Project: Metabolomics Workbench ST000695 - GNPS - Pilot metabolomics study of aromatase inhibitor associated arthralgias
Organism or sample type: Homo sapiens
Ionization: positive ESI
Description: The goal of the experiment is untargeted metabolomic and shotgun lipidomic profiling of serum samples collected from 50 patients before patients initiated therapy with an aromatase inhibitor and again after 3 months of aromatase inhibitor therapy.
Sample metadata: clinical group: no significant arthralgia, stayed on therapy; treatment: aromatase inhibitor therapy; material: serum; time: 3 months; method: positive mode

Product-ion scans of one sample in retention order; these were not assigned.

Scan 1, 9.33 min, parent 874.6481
data <- data.frame(mz = c(680.618, 874.646, 217.017, 195.037, 601.511),
  intensity = c(100, 96, 47, 2, 1))

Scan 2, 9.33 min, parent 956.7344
data <- data.frame(mz = c(956.732, 896.615, 647.506, 762.601, 645.477, 939.699, 621.488, 611.460, 238.995, 680.624, 645.515, 184.072, 896.551, 429.390, 649.509, 299.113, 603.528, 939.820),
  intensity = c(100, 35, 28, 28, 20, 13, 10, 7, 7, 6, 5, 5, 5, 5, 4, 4, 4, 3))

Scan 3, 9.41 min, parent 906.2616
data <- data.frame(mz = c(906.260, 429.089, 355.069, 341.019, 281.052, 221.084, 889.232, 889.694, 184.074, 295.102, 503.115, 266.997, 623.517, 415.040, 489.051, 400.988, 207.033, 651.135),
  intensity = c(100, 16, 12, 5, 4, 3, 2, 2, 1, 1, 1, 1, 1, 1, 1, 1, 1, 1))

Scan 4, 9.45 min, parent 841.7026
data <- data.frame(mz = c(841.703, 806.733, 783.556, 824.757, 184.075, 783.585, 824.774, 59.063, 502.513, 628.983, 572.470, 544.425, 264.266, 824.673, 824.723, 602.490, 521.453, 520.425),
  intensity = c(100, 16, 8, 8, 7, 4, 3, 2, 2, 2, 2, 2, 1, 1, 1, 1, 1, 1))

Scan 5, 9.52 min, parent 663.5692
data <- data.frame(mz = c(369.351, 663.565, 295.225, 277.215, 495.263, 607.394, 179.142, 551.313, 161.132, 243.208, 147.118, 259.237, 257.225, 189.164, 215.178, 175.145, 135.117, 219.211),
  intensity = c(100, 63, 25, 12, 6, 6, 4, 3, 3, 3, 2, 2, 2, 2, 2, 2, 2, 2))

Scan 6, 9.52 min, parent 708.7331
data <- data.frame(mz = c(708.727, 369.354, 295.225, 411.357, 667.234, 673.618, 663.468, 367.344, 663.443, 690.678, 663.583, 673.581, 370.351, 691.584, 607.374, 691.665, 673.660, 59.065),
  intensity = c(100, 87, 33, 26, 24, 15, 14, 13, 13, 10, 10, 9, 9, 9, 8, 7, 7, 6))

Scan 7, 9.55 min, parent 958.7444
data <- data.frame(mz = c(958.750, 647.504, 649.520, 941.717, 623.505, 613.483, 941.752, 671.506, 661.475, 337.268, 379.285, 599.508, 900.754, 604.527, 671.485, 839.492, 763.592, 637.484),
  intensity = c(100, 35, 21, 10, 6, 5, 4, 3, 3, 1, 1, 1, 1, 1, 1, 1, 1, 1))

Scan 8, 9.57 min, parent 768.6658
data <- data.frame(mz = c(768.659, 751.635, 184.073, 151.076, 191.105, 750.721, 205.119, 533.438, 495.440, 509.438, 217.196, 205.194, 149.129, 219.142, 397.315, 341.320, 627.538, 465.368),
  intensity = c(100, 25, 12, 11, 8, 7, 6, 4, 4, 4, 3, 3, 3, 3, 3, 3, 3, 3))

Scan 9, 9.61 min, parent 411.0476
data <- data.frame(mz = c(217.017, 411.044, 195.035, 116.968, 232.980, 149.023, 217.101, 328.983, 218.930, 351.066),
  intensity = c(100, 22, 12, 4, 2, 2, 1, 1, 1, 1))

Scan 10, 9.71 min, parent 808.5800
data <- data.frame(mz = c(808.577, 577.513, 625.509, 184.073, 749.510, 791.667, 791.779, 773.611, 791.755, 723.616, 603.543, 523.465, 791.727, 537.477, 775.603, 750.633, 749.570, 535.469),
  intensity = c(100, 46, 7, 7, 6, 2, 2, 2, 1, 1, 1, 1, 1, 1, 1, 1, 1, 1))

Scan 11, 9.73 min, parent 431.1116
data <- data.frame(mz = c(237.083, 195.036, 116.968, 431.110, 152.987, 134.978, 413.092),
  intensity = c(100, 68, 21, 10, 2, 2, 1))

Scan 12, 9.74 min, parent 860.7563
data <- data.frame(mz = c(549.487, 843.701, 575.503, 573.487, 577.518, 587.463, 547.469, 601.520, 589.484, 313.274),
  intensity = c(100, 18, 17, 9, 6, 4, 3, 2, 2, 2))
